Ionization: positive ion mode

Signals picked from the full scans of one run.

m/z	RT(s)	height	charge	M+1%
273.955	7	1.4e4	-	-
295.122	16	2.6e4	1	11
305.151	16	1.4e4	1	10
259.143	16	1.1e4	-	-
265.146	16	4.2e4	-	-
267.146	16	1.7e4	-	-
129.139	17	9.4e4	1	7
112.111	17	5.4e4	1	7
455.237	17	1.2e4	1	22
146.164	18	3.4e4	1	9
308.164	18	1.2e4	2	33
187.057	18	2.6e4	-	-
245.234	18	2.1e4	1	14
257.979	18	2.1e4	-	-
239.969	18	1.4e4	-	-
255.942	18	1.1e4	-	-
171.101	18	8.3e3	-	-
161.092	18	8.2e3	-	-
274.965	18	7.4e3	-	-
242.002	18	1.0e5	1	25
223.990	18	6.0e4	-	-
123.040	18	5.7e4	1	15
260.010	18	3.3e4	-	-
111.009	18	3.3e4	-	-
112.005	18	3.1e4	-	-
151.035	18	2.6e4	1	16
82.013	18	2.5e4	-	-
169.046	18	1.8e4	-	-
239.966	18	1.6e4	-	-
198.940	18	1.6e4	-	-
146.029	18	1.4e4	-	-
262.010	18	1.0e4	-	-
126.997	18	9.1e3	-	-
163.108	18	7.5e3	-	-
235.166	19	1.3e4	-	-
320.220	19	1.1e4	-	-
615.326	19	9.6e3	-	-
372.263	19	7.6e3	-	-
147.113	19	1.1e5	-	-
84.080	19	6.6e4	-	-
116.069	19	1.7e4	-	-
299.042	19	1.5e4	-	-
404.997	19	2.9e4	1	17
169.095	19	2.4e4	-	-
421.136	19	1.3e4	-	-
337.011	19	1.2e4	-	-
321.035	19	1.0e4	-	-
459.105	20	1.1e5	-	-
191.077	20	1.0e5	-	-
343.029	20	9.3e4	1	7
443.130	20	8.1e4	-	-
225.023	20	6.2e4	1	6
445.087	20	3.3e4	-	-
420.972	20	3.1e4	-	-
391.116	20	3.0e4	-	-
375.142	20	2.6e4	-	-
189.161	20	2.6e4	-	-
200.041	20	2.1e4	-	-
468.067	20	1.7e4	-	-
177.061	20	1.6e4	-	-
436.946	20	1.6e4	-	-
327.056	20	1.4e4	-	-
178.059	20	1.3e4	-	-
377.102	20	1.3e4	-	-
653.281	20	1.1e4	-	-
374.977	20	1.2e5	-	-
206.886	20	1.2e5	-	-
122.924	20	1.2e5	-	-
190.913	20	5.7e4	-	-
594.915	20	5.0e4	1	12
578.942	20	4.6e4	-	-
290.849	20	4.6e4	-	-
410.851	20	4.5e4	-	-
426.824	20	4.3e4	3	39
235.059	20	4.1e4	-	-
510.955	20	4.1e4	-	-
291.014	20	3.8e4	-	-
510.789	20	3.4e4	-	-
610.889	20	2.8e4	-	-
306.989	20	2.5e4	-	-
367.964	20	2.1e4	-	-
342.862	20	1.9e4	-	-
442.967	20	1.7e4	-	-
336.845	20	1.7e4	-	-
233.987	20	1.6e4	-	-
124.922	20	1.3e4	-	-
512.788	20	1.2e4	-	-
260.899	20	9.0e3	-	-
251.032	20	6.0e4	-	-
213.075	20	9.6e3	-	-
212.853	21	3.8e4	-	-
196.878	21	3.2e4	-	-
239.921	21	2.0e4	-	-
214.850	21	7.8e3	-	-
192.122	21	2.4e4	1	10
201.933	21	2.3e4	-	-
180.904	21	1.2e4	-	-
156.076	21	1.1e5	1	5
110.070	21	7.6e4	1	5
214.060	21	7.0e4	-	-
222.031	21	5.1e4	-	-
189.134	21	2.3e4	-	-
104.345	21	1.7e4	-	-
206.056	21	1.6e4	-	-
158.092	21	1.5e4	-	-
321.894	21	9.1e3	-	-
169.985	21	8.8e3	-	-
198.085	22	6.0e4	1	7
291.132	22	1.9e4	-	-
241.032	22	1.7e4	-	-
185.959	22	1.1e4	-	-
148.060	22	8.1e4	-	-
113.070	22	3.0e4	-	-
84.044	22	2.9e4	-	-
115.085	22	1.6e4	-	-
276.157	22	1.3e4	-	-
236.042	22	8.4e3	-	-
114.064	22	1.6e4	-	-
381.964	22	1.1e4	-	-
312.030	22	1.0e4	-	-
146.117	22	3.0e4	-	-
129.065	22	2.0e4	-	-
264.118	22	1.5e4	-	-
746.219	22	8.5e3	1	24
90.053	23	3.5e4	-	-
287.246	23	3.3e4	1	13
348.072	23	2.9e4	1	9
427.099	23	2.8e4	1	15
332.097	23	2.5e4	-	-
292.104	23	9.9e3	-	-
730.247	23	9.8e3	1	24
102.091	23	1.1e5	1	4
228.978	23	2.1e4	-	-
317.195	23	2.1e4	-	-
244.078	23	1.2e4	-	-
144.103	23	9.2e4	1	6
546.307	23	1.0e4	-	-
360.225	23	8.7e3	-	-
141.065	23	8.4e3	-	-
375.224	23	7.5e3	-	-
160.134	24	9.7e4	1	7
361.189	24	6.3e4	1	13
218.058	24	1.4e4	-	-
139.050	24	1.2e4	-	-
173.092	24	1.1e4	-	-
201.033	24	9.9e3	-	-
263.088	24	9.1e3	-	-
187.109	24	8.5e3	-	-
334.119	24	8.4e3	-	-
332.886	24	8.4e3	-	-
188.128	24	8.3e3	-	-
219.135	24	7.8e3	-	-
189.126	24	7.8e3	-	-
234.908	24	7.5e3	-	-
146.026	24	1.9e4	-	-
247.141	24	1.5e4	-	-
275.936	24	1.1e4	-	-
192.032	24	1.5e4	-	-
254.011	25	1.1e4	-	-
161.979	25	1.1e4	-	-
193.930	25	1.0e4	1	9
316.995	25	1.3e4	-	-
136.931	26	3.2e4	-	-
195.968	28	2.3e4	-	-
218.983	28	1.2e4	-	-
270.955	28	8.9e3	-	-
270.952	29	8.5e3	-	-
236.073	29	1.1e4	-	-
110.008	30	1.8e4	-	-
128.018	30	9.7e3	-	-
128.950	31	1.5e4	-	-
146.027	31	1.4e4	-	-
192.032	31	1.3e4	-	-
214.917	31	7.7e3	-	-
298.044	31	9.3e4	-	-
97.990	31	3.2e4	-	-
316.054	31	2.9e4	-	-
88.952	31	2.5e4	-	-
141.000	31	1.9e4	-	-
131.086	31	1.7e4	-	-
77.038	31	1.5e4	-	-
205.099	31	1.5e4	-	-
231.908	31	8.4e3	-	-
202.038	32	2.2e4	-	-
196.986	32	2.8e4	-	-
241.013	33	4.8e4	-	-
361.182	33	4.1e4	1	15
139.049	33	2.7e4	-	-
210.018	33	1.3e4	-	-
189.123	33	1.1e4	-	-
331.042	33	1.0e4	-	-
150.981	33	7.6e3	-	-
203.142	33	3.2e4	-	-
319.009	33	1.1e4	-	-
368.988	33	8.5e3	-	-
237.027	33	3.1e4	-	-
110.012	33	2.7e4	-	-
309.049	33	1.7e4	1	9
297.011	33	1.4e4	-	-
173.012	33	7.4e3	-	-
